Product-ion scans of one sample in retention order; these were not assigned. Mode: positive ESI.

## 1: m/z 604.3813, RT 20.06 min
89.0608 1
133.0867 1
309.2810 4
310.2845 1
538.3415 1
538.8448 1
604.3816 100

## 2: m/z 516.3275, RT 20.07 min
89.0599 1
133.0865 1
309.2810 3
310.2844 1
516.3290 100

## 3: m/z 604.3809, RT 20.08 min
89.0600 1
133.0866 1
309.2799 3
310.2836 1
538.3425 1
538.8445 1
604.3814 100

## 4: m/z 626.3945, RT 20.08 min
89.0594 1
309.2801 4
310.2844 1
560.3553 2
560.8580 1
626.3956 100

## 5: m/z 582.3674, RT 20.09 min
89.0603 1
309.2801 3
310.2845 1
582.3682 100

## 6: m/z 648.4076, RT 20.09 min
309.2811 3
582.3668 2
582.8698 2
648.4077 100

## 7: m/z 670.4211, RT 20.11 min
309.2807 5
604.3814 3
670.4210 100

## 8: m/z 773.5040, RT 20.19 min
67.0543 4
69.0702 4
70.0655 8
81.0703 5
83.0857 4
93.0702 3
95.0858 5
128.1074 15
168.0426 16
226.0849 43
549.4896 100
550.4937 37
551.4969 5
773.5043 15

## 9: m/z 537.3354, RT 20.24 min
309.2812 4
537.3342 100

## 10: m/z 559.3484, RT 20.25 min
309.2799 4
557.3506 9
559.3468 100

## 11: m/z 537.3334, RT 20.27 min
309.2797 2
535.3369 5
537.3339 100

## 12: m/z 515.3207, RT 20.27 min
309.2800 2
515.3204 100

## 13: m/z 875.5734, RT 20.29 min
875.5729 100

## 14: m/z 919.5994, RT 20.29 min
919.5999 100

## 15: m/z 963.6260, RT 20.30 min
960.6348 6
961.6416 11
963.6251 100

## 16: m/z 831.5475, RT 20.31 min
198.9750 3
765.4695 4
766.4713 2
831.5480 100

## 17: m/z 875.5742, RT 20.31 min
873.5864 2
875.5746 100

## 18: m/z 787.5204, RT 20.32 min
182.0597 3
198.9760 3
240.1001 2
549.4893 3
787.5219 100

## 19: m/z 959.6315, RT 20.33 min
309.2808 5
844.5439 4
959.6321 100

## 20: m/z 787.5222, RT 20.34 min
182.0592 2
198.9751 3
240.1014 2
549.4901 2
787.5210 100

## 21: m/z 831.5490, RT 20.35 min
198.9766 4
765.4717 10
766.4734 4
831.5485 100

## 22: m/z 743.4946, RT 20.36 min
81.0704 3
195.0042 100
196.0081 4
549.4897 7
550.4931 2
571.4712 4
575.5041 4
743.4926 82

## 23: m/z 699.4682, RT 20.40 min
226.9528 5
699.4677 100

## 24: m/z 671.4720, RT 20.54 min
670.4644 3
671.4727 100

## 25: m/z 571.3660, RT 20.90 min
571.3650 100

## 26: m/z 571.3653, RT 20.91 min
571.3649 100

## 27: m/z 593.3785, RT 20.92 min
593.3780 100
593.4918 2

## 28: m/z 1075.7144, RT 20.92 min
793.4606 3
1075.7118 100

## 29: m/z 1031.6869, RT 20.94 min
760.4915 5
1031.6890 100

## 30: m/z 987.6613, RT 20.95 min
987.6613 100

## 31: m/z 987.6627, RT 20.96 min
987.6619 100

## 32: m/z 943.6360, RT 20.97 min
943.6356 100

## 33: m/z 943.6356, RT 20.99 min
943.6356 100

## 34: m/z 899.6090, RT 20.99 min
198.9751 4
760.4886 3
761.4929 6
765.4677 7
766.4724 4
899.6097 100

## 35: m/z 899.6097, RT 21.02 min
198.9756 3
761.4921 3
765.4668 7
766.4709 4
899.6094 100

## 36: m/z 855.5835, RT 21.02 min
791.4830 4
824.5552 19
825.0598 12
825.5670 5
855.5832 100

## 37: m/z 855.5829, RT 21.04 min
791.4861 5
824.5588 13
825.0615 7
855.5837 100

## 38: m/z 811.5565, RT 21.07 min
811.5564 100
812.0527 19

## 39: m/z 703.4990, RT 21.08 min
90.9774 4
226.9522 11
701.4821 3
703.4984 100

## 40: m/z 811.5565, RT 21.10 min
811.5559 100
812.0521 22

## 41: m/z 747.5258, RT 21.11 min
195.0038 5
575.5063 4
576.5075 2
745.5091 2
747.5257 100

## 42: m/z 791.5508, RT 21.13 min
198.9749 8
789.5360 3
791.5515 100

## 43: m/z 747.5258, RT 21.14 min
195.0037 4
575.5049 3
576.5084 2
745.4984 1
747.5248 100

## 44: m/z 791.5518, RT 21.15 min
198.9750 5
789.5347 2
791.5500 100

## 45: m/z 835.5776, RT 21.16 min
198.9749 5
226.9518 3
765.4647 9
766.4705 6
833.5538 4
835.5764 100

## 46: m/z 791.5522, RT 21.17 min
198.9753 4
789.5350 1
791.5507 100

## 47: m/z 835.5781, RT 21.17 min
90.9771 2
198.9747 5
226.9537 3
362.9282 2
765.4676 7
766.4714 5
833.5595 3
835.5776 100

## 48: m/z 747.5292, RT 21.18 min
195.0029 15
575.5054 12
745.4970 7
747.5250 100

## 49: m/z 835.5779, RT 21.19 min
198.9752 2
226.9524 1
362.9268 1
765.4686 3
766.4708 2
833.5591 2
835.5778 100

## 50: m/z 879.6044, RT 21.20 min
877.5902 2
879.6040 100

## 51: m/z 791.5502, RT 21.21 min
198.9753 11
789.5313 5
791.5515 100

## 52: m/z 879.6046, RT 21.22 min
595.3318 2
879.6046 100

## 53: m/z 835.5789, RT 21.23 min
90.9768 2
198.9750 4
226.9523 4
765.4680 9
766.4729 8
833.5561 3
835.5776 100

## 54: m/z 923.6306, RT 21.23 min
791.4855 2
921.6146 2
923.6305 100

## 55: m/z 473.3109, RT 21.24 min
473.3103 100
473.3466 12

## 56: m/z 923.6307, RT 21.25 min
639.3579 1
791.4828 2
921.6150 2
923.6313 100

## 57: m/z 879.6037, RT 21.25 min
877.5905 5
879.6045 100

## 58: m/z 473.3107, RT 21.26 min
473.3098 100
473.3461 8

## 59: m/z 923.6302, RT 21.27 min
639.3572 1
791.4796 2
921.6123 4
923.6305 100

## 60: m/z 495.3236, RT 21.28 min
226.9530 3
495.3241 100

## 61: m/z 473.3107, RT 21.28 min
473.3114 100
473.3466 10

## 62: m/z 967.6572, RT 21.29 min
198.9751 5
761.4921 3
765.4673 8
766.4701 4
965.6385 4
967.6569 100

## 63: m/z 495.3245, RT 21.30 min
90.9775 2
226.9523 3
495.3239 100

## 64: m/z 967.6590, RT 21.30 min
198.9749 5
683.3867 2
761.4901 3
765.4707 6
766.4710 2
965.6433 5
967.6580 100

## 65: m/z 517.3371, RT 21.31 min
242.9265 2
517.3366 100

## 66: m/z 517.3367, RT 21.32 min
311.2963 2
517.3365 100

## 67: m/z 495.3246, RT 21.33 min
90.9771 2
226.9530 6
495.3232 100

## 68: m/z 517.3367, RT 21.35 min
516.3284 2
517.3361 100
517.3728 4

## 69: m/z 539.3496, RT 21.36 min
129.9876 2
226.9522 3
265.9629 5
539.3488 100

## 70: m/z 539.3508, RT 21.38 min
226.9525 2
265.9639 4
311.2963 2
539.3499 100

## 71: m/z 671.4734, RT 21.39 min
226.9534 5
265.9636 7
671.4741 100

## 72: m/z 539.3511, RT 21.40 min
226.9534 3
265.9634 4
311.2977 2
539.3507 100

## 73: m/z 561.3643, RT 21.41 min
561.3636 100

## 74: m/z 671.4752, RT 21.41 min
226.9514 5
265.9634 4
671.4733 100

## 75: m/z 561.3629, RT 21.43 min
560.3569 2
561.3633 100
561.3992 4

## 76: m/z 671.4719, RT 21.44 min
90.9775 3
226.9523 4
265.9638 5
671.4736 100

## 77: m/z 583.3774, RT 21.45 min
242.9265 4
583.3769 100

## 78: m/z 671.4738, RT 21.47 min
90.9770 3
226.9542 4
265.9647 5
671.4738 100

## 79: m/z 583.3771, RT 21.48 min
242.9274 4
583.3768 100

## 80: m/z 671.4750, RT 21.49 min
90.9773 3
226.9526 3
265.9635 3
671.4734 100

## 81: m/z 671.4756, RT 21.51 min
90.9775 2
265.9641 5
671.4733 100

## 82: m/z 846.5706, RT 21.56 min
124.9381 6
309.2812 7
786.5040 5
844.5499 17
846.5713 100

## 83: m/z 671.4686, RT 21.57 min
90.9770 2
226.9515 3
265.9648 6
671.4724 100

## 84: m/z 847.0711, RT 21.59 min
226.9510 5
844.5438 8
845.5493 8
847.0718 100

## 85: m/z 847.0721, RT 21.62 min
844.5491 12
845.5495 6
847.0726 100

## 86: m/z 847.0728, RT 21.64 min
309.2801 5
844.5463 9
845.5450 7
847.0724 100

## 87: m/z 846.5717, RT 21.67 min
124.9386 3
844.5453 8
846.5694 100

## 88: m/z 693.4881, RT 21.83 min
90.9770 5
226.9522 7
693.4866 100

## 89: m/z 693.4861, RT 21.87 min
226.9522 5
693.4865 100

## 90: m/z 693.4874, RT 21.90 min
693.4863 100
693.9870 90

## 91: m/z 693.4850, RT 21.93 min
226.9515 3
309.2831 3
693.4861 100

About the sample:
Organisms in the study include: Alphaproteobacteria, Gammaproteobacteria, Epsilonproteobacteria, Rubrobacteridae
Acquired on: maXis
Study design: Sixty difficult-to-grow marine and terrestrial bacterial strains from four phyla were cultivated and their intracellular metabolomes profiled by LC-MS/MS. The aim was to compare metabolic potential across strains and phyla and pre-select promising producers of novel natural products. The design has one extract per strain and no treatment groups.
Sample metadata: method: C18 reversed phase, positive ESI, maXis QToF; extract: acetone extract of biomass; material: bacterial cells
Study: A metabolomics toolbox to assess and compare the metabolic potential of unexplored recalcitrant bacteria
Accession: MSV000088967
